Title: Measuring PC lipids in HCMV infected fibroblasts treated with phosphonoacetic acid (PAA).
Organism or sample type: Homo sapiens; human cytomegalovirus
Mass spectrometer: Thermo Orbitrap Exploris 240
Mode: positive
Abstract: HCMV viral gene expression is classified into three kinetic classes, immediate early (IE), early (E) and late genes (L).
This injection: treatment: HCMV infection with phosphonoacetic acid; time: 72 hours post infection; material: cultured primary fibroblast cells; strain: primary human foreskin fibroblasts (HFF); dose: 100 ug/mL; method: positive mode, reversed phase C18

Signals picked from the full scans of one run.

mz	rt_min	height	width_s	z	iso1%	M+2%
626.282	20.34	1.1e5	42	-	-	-
211.194	20.34	8.5e4	40	-	-	-
700.254	20.34	8.0e4	10	-	-	-
210.185	20.35	7.9e4	20	-	-	-
215.220	20.35	7.5e4	9	-	-	-
507.423	20.35	7.0e4	31	-	-	-
685.435	20.35	6.9e4	15	-	-	-
536.165	20.35	6.8e4	19	-	-	-
779.557	20.35	6.7e4	8	-	-	-
680.703	20.37	7.3e4	43	-	-	-
576.297	20.37	6.1e4	10	-	-	-
448.342	20.39	1.3e5	21	-	-	-
311.234	20.39	1.2e5	28	-	-	-
496.420	20.39	9.7e4	21	-	-	-
476.374	20.39	7.6e4	5	-	-	-
498.244	20.39	7.5e4	16	-	-	-
520.436	20.40	8.8e4	43	-	-	-
262.152	20.40	7.7e4	12	-	-	-
575.175	20.42	8.3e4	22	-	-	-
431.238	20.42	7.2e4	15	-	-	-
208.206	20.42	7.1e4	23	-	-	-
702.863	20.42	6.7e4	6	-	-	-
724.534	20.45	9.5e4	33	-	-	-
220.206	20.45	6.0e4	5	-	-	-
510.052	20.47	1.1e5	94	-	-	-
394.347	20.50	7.1e4	24	-	-	-
515.891	20.50	6.7e4	18	-	-	-
581.830	20.53	8.5e4	23	-	-	-
209.165	20.56	6.1e4	13	-	-	-
352.898	20.58	1.0e5	22	-	-	-
221.117	20.58	7.3e4	25	-	-	-
468.389	20.58	6.6e4	12	-	-	-
584.473	20.58	6.1e4	14	-	-	-
467.382	20.59	7.7e4	36	-	-	-
533.403	20.59	7.1e4	22	-	-	-
561.434	20.59	6.8e4	6	-	-	-
266.223	20.59	6.4e4	6	-	-	-
707.491	20.59	6.3e4	21	-	-	-
476.373	20.61	8.1e4	13	-	-	-
379.916	20.63	6.1e4	10	-	-	-
589.760	20.64	7.9e4	13	-	-	-
512.415	20.64	7.8e4	34	-	-	-
285.154	20.66	2.3e5	76	-	-	-
610.624	20.66	8.4e4	12	-	-	-
210.185	20.68	6.5e4	8	-	-	-
324.247	20.69	1.1e5	39	-	-	-
238.103	20.69	9.3e4	61	-	-	-
479.894	20.69	7.0e4	16	-	-	-
561.159	20.71	8.0e4	21	-	-	-
236.173	20.71	6.4e4	37	-	-	-
562.402	20.72	1.3e5	12	-	-	-
213.204	20.72	7.5e4	16	-	-	-
712.486	20.72	7.0e4	27	-	-	-
234.185	20.72	6.2e4	5	-	-	-
544.138	20.72	6.2e4	24	-	-	-
530.420	20.74	1.1e5	59	-	-	-
298.211	20.74	9.4e4	16	-	-	-
700.253	20.74	6.2e4	23	-	-	-
575.175	20.76	1.0e5	19	-	-	-
240.232	20.77	8.6e4	140	-	-	-
556.442	20.77	8.3e4	38	-	-	-
556.255	20.79	7.7e4	14	-	-	-
482.891	20.80	7.4e4	9	-	-	-
591.481	20.80	7.1e4	7	-	-	-
724.534	20.82	8.8e4	28	-	-	-
778.589	20.82	8.0e4	22	-	-	-
237.196	20.84	7.8e4	18	-	-	-
804.605	20.85	7.9e4	9	-	-	-
251.164	20.85	6.5e4	19	-	-	-
592.457	20.88	6.9e4	6	-	-	-
379.014	20.88	6.5e4	13	-	-	-
489.313	20.90	9.0e4	31	-	-	-
561.434	20.90	6.2e4	15	-	-	-
699.256	20.92	1.1e5	69	-	-	-
453.478	20.92	8.3e4	21	-	-	-
547.418	20.92	7.6e4	28	-	-	-
907.259	20.92	7.2e4	13	-	-	-
230.211	20.92	6.2e4	9	-	-	-
462.358	20.93	6.7e4	7	-	-	-
295.957	20.95	8.9e4	17	-	-	-
536.165	20.95	6.8e4	36	-	-	-
584.473	20.96	7.1e4	14	-	-	-
654.313	20.98	1.5e5	7	-	-	-
467.493	20.98	1.1e5	58	-	-	-
705.421	20.98	9.5e4	66	-	-	-
211.194	21.00	8.2e4	50	-	-	-
217.107	21.00	6.2e4	15	-	-	-
468.389	21.01	8.7e4	35	-	-	-
379.916	21.01	7.2e4	31	-	-	-
238.103	21.03	7.1e4	12	-	-	-
733.452	21.04	8.3e4	15	-	-	-
394.346	21.04	7.2e4	13	-	-	-
518.384	21.06	1.5e5	19	-	-	-
444.405	21.06	8.8e4	19	-	-	-
515.891	21.06	8.0e4	10	-	-	-
377.996	21.08	6.2e4	9	-	-	-
453.367	21.09	1.1e5	40	-	-	-
626.282	21.09	9.3e4	37	-	-	-
561.159	21.11	8.5e4	10	-	-	-
482.891	21.11	7.0e4	7	-	-	-
